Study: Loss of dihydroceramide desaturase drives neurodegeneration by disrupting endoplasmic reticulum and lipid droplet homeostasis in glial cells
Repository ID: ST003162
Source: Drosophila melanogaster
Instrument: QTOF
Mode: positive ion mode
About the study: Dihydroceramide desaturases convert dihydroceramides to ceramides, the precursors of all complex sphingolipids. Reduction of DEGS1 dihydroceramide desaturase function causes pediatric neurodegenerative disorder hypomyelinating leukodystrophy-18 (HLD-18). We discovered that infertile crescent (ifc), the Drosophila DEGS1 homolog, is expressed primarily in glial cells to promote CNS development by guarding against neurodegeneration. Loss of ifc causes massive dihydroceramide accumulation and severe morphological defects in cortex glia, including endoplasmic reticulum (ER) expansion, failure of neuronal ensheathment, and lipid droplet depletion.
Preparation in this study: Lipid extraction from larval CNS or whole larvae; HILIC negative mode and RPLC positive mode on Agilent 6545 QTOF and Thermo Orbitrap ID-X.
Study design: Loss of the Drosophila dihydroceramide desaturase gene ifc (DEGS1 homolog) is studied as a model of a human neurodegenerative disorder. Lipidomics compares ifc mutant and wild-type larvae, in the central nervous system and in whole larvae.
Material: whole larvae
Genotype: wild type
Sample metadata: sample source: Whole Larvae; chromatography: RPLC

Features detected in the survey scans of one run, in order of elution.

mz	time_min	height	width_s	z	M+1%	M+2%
816.578	17.51	1.4e3	10	1	68	-
1458.050	17.52	9.3e3	5	1	97	44
805.643	17.52	9.3e3	6	1	56	15
763.505	17.52	8.1e3	9	-	-	-
730.539	17.52	3.3e3	16	1	35	-
1458.552	17.52	2.4e3	5	1	59	-
763.586	17.52	2.1e3	7	-	-	-
1469.040	17.52	2.0e3	4	2	184	-
1122.270	17.52	1.7e3	6	-	-	-
540.465	17.52	1.5e3	5	-	-	-
756.549	17.53	2.7e3	13	1	54	-
1121.268	17.53	1.6e3	6	2	119	-
802.491	17.53	1.6e3	8	-	-	-
492.405	17.53	1.4e3	71	-	-	-
339.289	17.53	1.3e3	5	-	-	-
1480.032	17.54	5.3e3	5	1	99	42
696.650	17.54	3.6e3	9	-	-	-
1480.534	17.54	2.5e3	5	2	211	-
786.517	17.54	2.2e3	5	-	-	-
791.625	17.54	2.0e3	6	1	54	-
596.489	17.55	3.5e3	6	-	-	-
1502.015	17.55	2.3e3	6	1	95	-
764.510	17.56	2.4e3	10	-	-	-
824.473	17.56	1.6e3	8	1	68	-
711.541	17.56	7.0e3	6	1	51	13
697.653	17.56	1.8e3	8	-	-	-
1484.063	17.60	1.8e3	4	1	81	-
1462.082	17.61	1.7e3	5	1	92	44
1506.046	17.61	1.4e3	4	1	90	54
558.475	17.61	6.0e3	6	1	37	-
642.566	17.61	1.6e3	6	1	41	-
666.603	17.63	8.2e3	7	-	-	-
1151.939	17.63	1.8e3	7	1	71	36
123.088	17.63	1.8e3	13	-	-	-
1109.702	17.63	1.6e3	6	-	-	-
638.573	17.64	2.5e3	6	1	48	-
812.533	17.64	1.4e3	6	1	58	-
603.532	17.65	9.5e3	7	1	39	11
831.658	17.65	8.1e3	7	1	57	-
667.624	17.65	3.9e3	6	1	39	-
565.483	17.65	3.3e3	5	1	31	-
942.498	17.65	1.6e3	9	-	-	-
1521.069	17.65	1.5e3	4	2	130	-
1488.099	17.66	6.3e3	5	1	93	45
1510.079	17.66	6.2e3	5	1	99	40
1532.062	17.66	3.4e3	5	1	113	48
609.520	17.66	2.9e3	9	-	-	-
652.586	17.66	2.5e3	8	1	61	-
516.426	17.66	2.5e3	17	-	-	-
1532.565	17.66	2.0e3	4	2	192	-
638.607	17.66	1.9e3	24	-	-	-
547.472	17.66	1.0e4	6	1	46	12
856.505	17.66	3.9e3	10	-	-	-
802.608	17.66	2.5e3	7	1	52	22
1510.581	17.66	1.8e3	4	1	69	-
817.640	17.66	1.7e3	7	1	74	-
97.064	17.66	1.6e3	13	-	-	-
1171.784	17.66	1.4e3	6	2	80	-
804.492	17.67	2.3e3	9	1	59	-
1554.044	17.67	1.8e3	6	1	103	53
833.663	17.67	1.5e3	6	-	-	-
939.821	17.68	6.7e3	5	1	58	21
228.196	17.68	1.6e3	14	-	-	-
610.525	17.68	1.4e3	8	-	-	-
562.515	17.69	6.6e3	13	1	42	13
857.508	17.69	2.0e3	8	-	-	-
765.553	17.70	3.8e3	6	-	-	-
997.873	17.70	1.8e3	5	1	83	40
624.558	17.70	1.7e3	7	-	-	-
397.380	17.70	1.5e3	20	-	-	-
602.512	17.71	9.6e3	5	-	-	-
618.485	17.71	2.1e3	4	1	41	-
924.492	17.71	2.0e3	11	1	41	-
983.859	17.71	2.0e3	4	1	68	-
285.243	17.71	1.8e3	4	-	-	-
873.494	17.71	1.8e3	11	1	43	-
961.804	17.72	6.0e3	5	1	65	25
667.639	17.72	2.9e3	10	-	-	-
801.619	17.73	2.5e3	13	-	-	-
490.338	17.73	1.5e3	24	-	-	-
750.583	17.76	5.2e3	14	1	51	16
1124.976	17.76	3.5e3	5	1	85	33
605.315	17.76	1.4e3	6	-	-	-
596.572	17.76	8.6e3	7	1	49	11
582.553	17.76	8.0e3	5	1	45	-
626.627	17.76	4.7e3	6	-	-	-
611.608	17.76	2.6e3	6	-	-	-
549.448	17.77	2.0e3	4	-	-	-
506.420	17.77	1.6e3	36	1	51	-
998.288	17.78	3.9e3	5	-	-	-
800.616	17.78	3.9e3	12	-	-	-
1098.013	17.79	3.8e3	5	1	76	35
999.289	17.80	4.2e3	5	1	88	51
627.630	17.80	1.4e3	6	-	-	-
1135.718	17.82	1.9e3	6	1	66	-
728.559	17.83	7.5e3	6	1	47	19
572.492	17.85	2.5e3	13	-	-	-
593.424	17.85	1.5e3	10	-	-	-
575.466	17.87	1.8e3	7	-	-	-
155.129	17.88	2.3e3	57	-	-	-
573.490	17.88	2.2e3	8	1	43	-
337.274	17.88	1.9e3	6	-	-	-
692.617	17.90	1.9e3	6	-	-	-
591.440	17.90	1.5e3	9	-	-	-
122.054	17.91	1.5e3	40	-	-	-
549.415	17.95	1.6e3	32	-	-	-
160.181	17.96	2.8e3	51	-	-	-
792.595	17.97	2.4e3	6	1	51	-
586.515	17.99	1.4e3	8	-	-	-
1161.735	18.00	1.4e3	6	1	72	-
568.566	18.01	2.9e3	16	-	-	-
425.214	18.02	2.4e3	47	-	-	-
220.935	18.04	2.1e3	29	-	-	-
164.922	18.05	2.0e3	25	-	-	-
655.469	18.10	4.1e3	10	1	44	-
578.660	18.10	1.7e3	10	1	45	-
242.920	18.10	1.4e3	51	-	-	-
639.496	18.10	7.1e3	10	1	42	13
634.540	18.10	4.4e3	9	1	45	-
540.535	18.14	2.4e3	7	1	44	-
562.517	18.15	1.7e3	7	1	38	-
559.517	18.15	4.9e3	11	1	44	-
624.640	18.16	5.8e3	10	1	47	-
610.622	18.16	1.4e3	15	-	-	-
595.588	18.17	1.8e3	10	-	-	-
574.505	18.17	1.7e3	7	-	-	-
656.582	18.18	3.3e3	6	1	40	-
642.566	18.18	2.2e3	6	1	48	-
593.419	18.19	9.8e3	6	1	38	18
327.253	18.19	1.4e3	5	-	-	-
490.425	18.21	1.8e3	10	-	-	-
810.599	18.24	3.3e3	7	-	-	-
811.601	18.26	2.0e3	6	-	-	-
600.514	18.28	1.4e3	7	-	-	-
814.633	18.29	2.3e3	9	-	-	-
668.583	18.29	1.7e3	6	1	61	-
619.433	18.29	9.1e3	6	1	43	17
682.597	18.29	3.0e3	5	1	53	-
369.257	18.29	2.3e3	50	-	-	-
574.517	18.31	1.7e3	11	-	-	-
704.556	18.34	2.0e3	6	1	45	-
114.091	18.34	1.4e3	27	-	-	-
600.524	18.37	1.3e3	4	-	-	-
288.922	18.39	1.6e3	47	-	-	-
604.528	18.39	1.8e3	7	1	45	-
630.478	18.41	3.8e3	8	-	-	-
94.040	18.41	1.3e3	49	-	-	-
546.524	18.42	9.3e3	6	1	40	-
708.613	18.42	2.2e3	7	-	-	-
818.591	18.43	1.5e3	6	1	62	-
629.475	18.44	9.7e3	7	-	-	-
645.449	18.44	7.5e3	6	1	45	-
602.491	18.44	2.7e3	6	1	49	-
694.598	18.44	1.5e3	6	-	-	-
665.654	18.44	2.1e3	6	-	-	-
800.624	18.47	1.6e3	8	1	62	60
563.465	18.48	2.5e3	6	1	39	-
805.581	18.49	1.8e3	7	1	63	-
1072.306	18.54	2.2e3	5	1	105	96
730.573	18.54	4.1e3	7	1	48	-
768.558	18.56	7.2e3	5	1	47	15
792.555	18.57	6.1e3	10	1	54	-
790.532	18.58	3.5e3	7	1	54	-
753.422	18.58	1.3e3	7	-	-	-
1347.881	18.59	2.9e3	5	1	96	45
668.619	18.59	2.0e3	7	1	64	-
778.589	18.59	7.0e3	7	1	51	22
657.468	18.59	2.1e3	5	-	-	-
1342.924	18.59	2.0e3	5	1	97	44
1251.926	18.60	8.2e3	5	1	84	35
1155.970	18.60	2.2e3	5	1	84	43
549.487	18.61	4.2e3	6	1	43	-
794.566	18.61	1.6e3	8	-	-	-
313.274	18.62	1.4e3	6	-	-	-
671.464	18.63	1.6e3	5	-	-	-
650.535	18.64	3.4e3	6	1	49	-
655.490	18.64	2.2e3	6	-	-	-
772.587	18.64	1.8e3	8	-	-	-
611.185	18.68	1.9e3	6	-	-	-
717.589	18.68	1.5e3	6	-	-	-
610.184	18.69	2.7e3	6	-	-	-
612.182	18.69	1.7e3	6	-	-	-
1277.941	18.70	1.7e3	6	1	86	-
311.258	18.72	1.7e3	10	-	-	-
683.487	18.72	1.7e3	13	-	-	-
339.289	18.72	1.7e3	6	-	-	-
575.503	18.73	2.3e3	8	1	42	-
694.635	18.73	1.9e3	8	1	40	-
590.545	18.82	2.7e3	12	1	44	-
630.543	18.83	3.3e3	6	1	62	-
123.090	18.89	2.1e3	73	-	-	-
636.556	18.91	8.1e3	6	1	46	12
657.485	18.91	6.5e3	6	1	46	24
667.670	18.91	4.4e3	6	-	-	-
610.588	18.91	1.4e3	7	1	48	-
604.506	18.92	4.5e3	7	1	50	-
548.540	18.93	5.4e3	6	1	47	-
653.656	18.93	2.7e3	6	1	48	-
668.673	18.93	2.0e3	7	-	-	-
624.603	18.93	1.7e3	6	1	56	-
146.165	19.07	6.3e3	134	-	-	-
123.091	19.08	1.8e3	8	-	-	-
620.560	19.11	1.7e3	8	-	-	-
84.960	19.17	3.2e3	210	-	-	-
600.520	19.20	1.7e3	16	-	-	-
588.552	19.22	2.7e3	8	-	-	-
603.523	19.22	1.7e3	9	-	-	-
652.671	19.23	7.4e3	8	1	47	-
623.619	19.23	2.0e3	7	-	-	-
587.548	19.24	6.0e3	9	-	-	-
624.633	19.27	1.4e3	11	-	-	-
123.090	19.28	2.1e3	44	-	-	-
597.600	19.30	1.6e3	10	-	-	-
647.465	19.32	8.7e3	6	1	43	18
696.613	19.32	2.0e3	6	1	43	-
596.598	19.32	3.8e3	11	-	-	-
710.629	19.33	3.2e3	6	1	58	-
574.555	19.34	1.4e3	11	-	-	-
614.547	19.35	1.5e3	13	-	-	-
84.081	19.36	1.6e3	48	-	-	-
93.037	19.37	1.7e3	38	-	-	-
657.506	19.40	4.3e3	10	1	52	20
673.480	19.41	3.1e3	9	1	50	-
652.551	19.42	5.2e3	9	1	50	15
591.496	19.47	4.1e3	7	1	39	-
774.600	19.48	2.0e3	5	1	61	-
607.470	19.49	1.7e3	7	1	45	-
769.595	19.52	1.4e3	10	-	-	-
696.651	19.55	1.6e3	5	-	-	-
577.519	19.56	1.9e3	6	1	42	-
686.202	19.56	3.2e3	6	1	44	-
684.202	19.57	5.5e3	6	-	-	-
685.203	19.57	4.1e3	6	-	-	-
659.501	19.64	4.2e3	6	1	40	-
643.527	19.66	6.9e3	6	1	44	-
638.574	19.66	3.9e3	6	1	50	-
679.431	19.67	2.1e3	7	-	-	-
680.434	19.71	1.4e3	4	-	-	-
230.064	19.73	1.4e3	58	-	-	-
123.087	19.74	1.5e3	3	-	-	-
226.952	19.86	2.8e3	227	-	-	-
616.563	19.90	2.1e3	6	1	38	-
201.103	19.90	2.0e3	95	-	-	-
110.009	19.91	1.4e3	34	-	-	-
129.139	19.92	1.7e3	32	-	-	-
129.102	19.95	1.4e3	147	-	-	-
745.595	20.06	1.5e3	13	-	-	-
628.551	20.10	2.0e3	23	1	55	-
633.506	20.10	1.6e3	21	-	-	-
771.611	20.14	1.7e3	11	1	65	-
694.718	20.15	9.0e3	7	1	55	16
593.598	20.15	6.9e3	7	1	45	14
616.583	20.15	1.4e3	9	-	-	-
680.702	20.16	4.6e3	6	1	48	-
615.579	20.17	3.2e3	8	-	-	-
797.626	20.18	1.7e3	11	-	-	-
216.923	20.18	1.6e3	50	-	-	-
659.522	20.19	9.1e3	5	1	43	9
675.496	20.19	4.6e3	6	1	49	23
738.660	20.19	2.4e3	6	1	46	-
724.644	20.19	1.4e3	6	-	-	-
681.584	20.23	1.6e3	14	-	-	-
579.534	20.31	1.4e3	7	-	-	-
441.298	20.33	2.5e3	229	-	-	-
619.527	20.34	7.0e3	7	1	40	14
685.538	20.34	2.8e3	12	1	64	-
635.500	20.34	2.8e3	8	1	39	-
614.571	20.34	1.9e3	7	-	-	-
129.102	20.34	1.5e3	15	-	-	-
701.512	20.35	1.5e3	13	-	-	-
680.582	20.36	3.2e3	12	-	-	-
758.221	20.40	4.9e3	6	-	-	-
759.222	20.40	3.9e3	5	1	76	45
645.542	20.43	1.8e3	5	1	42	-
624.630	20.44	5.2e3	10	1	45	-
706.600	20.47	1.7e3	13	1	65	-
711.553	20.48	1.9e3	14	-	-	-
698.255	20.49	1.7e3	6	1	67	-
123.090	20.51	2.2e3	92	-	-	-
110.008	20.52	2.0e3	5	-	-	-
945.809	20.57	1.8e3	5	1	64	-
84.081	20.59	1.4e3	20	-	-	-
661.538	20.59	4.7e3	6	1	42	-
656.582	20.60	5.4e3	6	1	46	-
677.511	20.61	2.6e3	6	1	48	-
740.675	20.61	2.1e3	5	1	48	-
158.964	20.64	1.5e3	192	-	-	-
90.977	20.66	2.7e3	226	-	-	-
760.863	20.72	1.7e3	7	1	58	-
766.691	20.83	2.6e3	8	1	56	-
687.553	20.83	7.8e3	7	-	-	-
682.598	20.84	9.0e3	6	1	51	16
703.527	20.85	4.4e3	6	1	49	-
688.557	20.86	3.7e3	7	-	-	-
752.676	20.86	1.8e3	6	-	-	-
749.547	20.88	4.9e3	6	-	-	-
744.592	20.88	4.6e3	6	1	60	20
771.603	20.88	1.4e3	6	1	72	-
85.910	20.89	1.9e3	7	-	-	-
727.566	20.89	1.7e3	6	1	56	-
765.522	20.90	2.0e3	5	-	-	-
730.547	20.92	2.4e3	14	1	48	-
453.229	20.93	1.3e3	127	-	-	-
708.613	20.94	8.7e3	14	1	54	15
792.707	20.94	2.9e3	7	1	62	-
778.690	20.94	1.5e3	18	-	-	-
713.569	20.95	7.7e3	14	1	55	16
729.543	20.95	4.7e3	13	-	-	-
551.388	21.02	8.0e3	11	1	44	-
818.722	21.05	1.5e3	18	-	-	-
647.560	21.07	6.5e3	7	1	37	12
607.566	21.08	1.7e3	6	-	-	-
832.239	21.08	1.9e3	7	1	66	78
756.561	21.08	1.4e3	19	-	-	-
663.532	21.09	2.2e3	6	-	-	-
642.602	21.10	1.8e3	6	-	-	-
773.274	21.11	1.5e3	5	-	-	-
772.273	21.12	1.8e3	6	-	-	-
146.912	21.12	1.5e3	38	-	-	-
739.584	21.13	4.4e3	12	1	51	-
734.630	21.14	5.4e3	13	1	45	20
814.671	21.16	1.3e3	5	1	77	-
755.559	21.17	2.5e3	14	-	-	-
701.568	21.17	1.4e3	13	-	-	-
696.614	21.18	1.8e3	11	-	-	-
211.194	21.21	1.5e3	45	-	-	-
788.894	21.22	5.0e3	7	1	63	18
737.563	21.27	1.7e3	10	-	-	-
722.628	21.27	1.5e3	16	-	-	-
129.102	21.28	1.4e3	91	-	-	-
705.542	21.30	6.4e3	5	1	46	22
740.675	21.30	1.8e3	6	-	-	-
725.640	21.30	1.4e3	5	-	-	-
768.707	21.31	5.2e3	6	1	57	-
754.691	21.31	3.4e3	6	1	52	-
800.716	21.32	3.4e3	6	1	55	-
699.595	21.32	2.4e3	6	1	45	-
721.577	21.32	2.4e3	7	1	74	-
786.700	21.34	1.8e3	7	-	-	-
766.691	21.37	1.7e3	13	1	42	-
780.707	21.37	4.2e3	7	1	58	-
795.726	21.37	3.3e3	14	-	-	-
712.635	21.37	3.0e3	7	-	-	-
717.591	21.37	2.1e3	14	-	-	-
732.561	21.38	4.8e3	6	1	38	-
751.655	21.38	1.8e3	14	-	-	-
716.588	21.50	8.4e3	6	-	-	-
731.559	21.50	8.0e3	14	-	-	-
794.723	21.51	6.7e3	6	-	-	-
758.577	21.55	4.0e3	14	1	43	-
792.706	21.56	1.4e3	15	1	59	-
757.574	21.57	8.4e3	14	-	-	-
820.738	21.57	5.8e3	11	1	58	-
778.682	21.57	1.5e3	7	-	-	-
806.722	21.58	3.4e3	19	1	54	-
123.088	21.58	1.8e3	9	-	-	-
777.671	21.58	1.5e3	13	-	-	-
764.662	21.59	2.2e3	17	-	-	-
846.292	21.61	2.6e3	5	1	70	59
784.592	21.61	2.3e3	10	1	57	-
698.629	21.61	2.0e3	7	1	62	-
762.660	21.62	8.8e3	13	1	61	-
846.754	21.62	2.8e3	8	-	-	-
832.738	21.62	1.7e3	17	1	59	-
703.584	21.62	1.7e3	11	1	49	-
363.231	21.63	4.3e3	279	-	-	-
789.676	21.63	1.4e3	14	-	-	-
767.615	21.64	8.0e3	15	1	59	20
783.590	21.65	4.2e3	14	-	-	-
847.757	21.65	1.5e3	15	-	-	-
808.735	21.70	1.4e3	17	-	-	-
724.645	21.71	2.8e3	13	1	58	-
729.600	21.71	2.5e3	14	-	-	-
793.632	21.71	1.5e3	13	1	64	-
788.676	21.73	1.7e3	13	-	-	-
129.138	21.74	1.4e3	3	-	-	-
158.964	21.81	1.5e3	71	-	-	-
123.088	21.85	2.0e3	17	-	-	-
755.616	21.85	1.5e3	12	1	70	-
750.660	21.86	2.1e3	13	1	57	-
754.685	21.90	1.8e3	7	-	-	-
768.707	21.91	3.0e3	6	1	53	-
753.671	21.91	2.3e3	5	-	-	-
782.723	21.92	7.6e3	5	1	47	16
780.699	21.94	3.0e3	6	-	-	-
741.670	21.94	1.8e3	6	-	-	-
794.722	21.95	4.2e3	6	1	59	-
779.686	21.96	3.2e3	7	-	-	-
781.704	21.96	1.4e3	5	-	-	-
806.714	21.99	2.3e3	13	1	54	-
820.738	22.00	3.0e3	7	1	62	-
805.703	22.00	2.6e3	8	-	-	-
834.754	22.00	7.6e3	12	1	64	-
791.694	22.04	8.6e3	14	1	37	-
920.311	22.04	2.5e3	5	1	91	85
860.770	22.06	2.4e3	13	-	-	-
811.621	22.07	5.1e3	13	1	53	29
874.785	22.07	3.9e3	14	1	60	-
861.772	22.16	1.7e3	12	-	-	-
731.615	22.18	2.3e3	10	1	72	-
